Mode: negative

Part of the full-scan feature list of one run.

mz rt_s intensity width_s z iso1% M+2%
1448.506 220 5.1e0 4 - - -
785.147 221 1.3e1 5 - - -
115.926 221 8.7e0 3 - - -
581.188 221 5.7e1 3 - - -
530.036 221 1.7e1 4 - - -
1697.077 221 1.2e1 3 - - -
183.022 221 1.2e1 3 - - -
162.898 222 8.1e0 2 - - -
707.240 222 8.0e0 3 - - -
509.976 222 5.1e0 3 - - -
858.327 222 9.1e0 3 - - -
813.321 223 3.4e1 2 - - -
667.290 223 6.1e0 5 - - -
351.125 224 5.4e1 4 - - -
501.125 224 4.6e1 4 - - -
1154.318 224 1.1e1 4 - - -
183.013 224 1.1e1 3 - - -
870.139 225 5.2e1 3 - - -
825.132 225 4.2e1 2 - - -
764.182 225 2.7e1 3 - - -
781.188 225 2.4e1 4 - - -
843.149 225 2.1e1 4 - - -
809.199 225 3.5e1 3 - - -
827.196 225 2.3e1 4 - - -
359.012 226 5.8e1 3 1 30 -
161.050 226 3.5e1 3 - - -
715.136 226 3.2e1 2 - - -
1153.293 226 2.1e1 4 - - -
464.115 226 9.1e0 4 - - -
611.199 226 1.6e1 4 - - -
440.023 226 1.6e1 5 - - -
101.027 227 2.7e1 3 - - -
113.029 227 1.7e1 2 - - -
162.989 227 8.9e0 3 - - -
733.273 228 1.1e1 4 - - -
434.072 229 5.9e1 3 - - -
375.149 229 2.6e1 3 - - -
337.154 229 2.5e1 2 - - -
448.044 229 1.0e1 3 - - -
534.043 230 2.1e1 3 - - -
453.108 230 7.0e1 3 - - -
386.366 230 5.4e1 3 - - -
869.186 230 5.3e1 3 - - -
970.083 230 3.6e1 3 - - -
439.037 230 2.8e1 4 - - -
1208.294 231 6.4e1 2 1 78 -
447.060 231 5.0e1 5 - - -
401.113 231 4.6e1 3 - - -
809.192 231 4.2e1 3 - - -
515.087 231 3.5e1 4 - - -
863.127 231 2.4e1 3 - - -
113.025 231 1.9e1 4 - - -
836.171 231 1.8e1 5 - - -
206.983 231 1.5e1 6 - - -
940.159 231 7.1e0 4 - - -
526.051 231 6.1e1 4 - - -
860.137 231 6.0e1 4 - - -
305.971 231 3.2e1 4 - - -
486.037 231 2.8e1 4 - - -
165.059 231 2.4e1 3 - - -
537.006 231 2.3e1 4 - - -
580.039 231 1.6e1 3 - - -
419.131 232 6.4e1 3 - - -
191.039 232 3.8e1 4 - - -
600.080 232 3.2e1 4 - - -
629.961 232 2.9e1 5 - - -
580.021 232 1.7e1 5 - - -
590.014 232 9.1e0 4 - - -
477.192 233 2.9e1 3 - - -
214.054 233 1.3e1 4 - - -
700.227 233 5.0e1 2 - - -
469.161 233 4.5e1 2 - - -
484.146 233 1.2e1 4 - - -
178.981 233 8.1e0 4 - - -
102.955 235 1.4e1 4 - - -
477.595 236 6.2e1 3 - - -
571.994 236 2.8e1 3 - - -
526.067 236 2.2e1 4 - - -
433.219 236 1.8e1 4 - - -
475.050 236 5.0e1 4 - - -
492.076 236 4.8e1 3 - - -
499.064 236 4.3e1 3 - - -
476.046 236 3.1e1 4 - - -
515.049 237 2.7e1 4 - - -
512.077 237 2.1e1 3 - - -
115.923 237 1.2e1 15 - - -
341.109 238 6.0e1 4 - - -
552.186 238 5.6e1 8 - - -
501.056 238 1.4e1 5 - - -
179.074 239 2.0e1 3 - - -
907.081 239 1.8e1 3 - - -
162.989 239 1.0e1 14 - - -
265.079 239 5.0e1 3 - - -
823.182 239 4.6e1 3 - - -
769.227 239 3.0e1 4 - - -
121.034 239 2.2e1 4 - - -
779.190 240 7.0e1 3 - - -
734.160 240 6.8e1 5 - - -
810.149 240 5.9e1 4 1 61 -
164.053 240 4.5e1 4 - - -
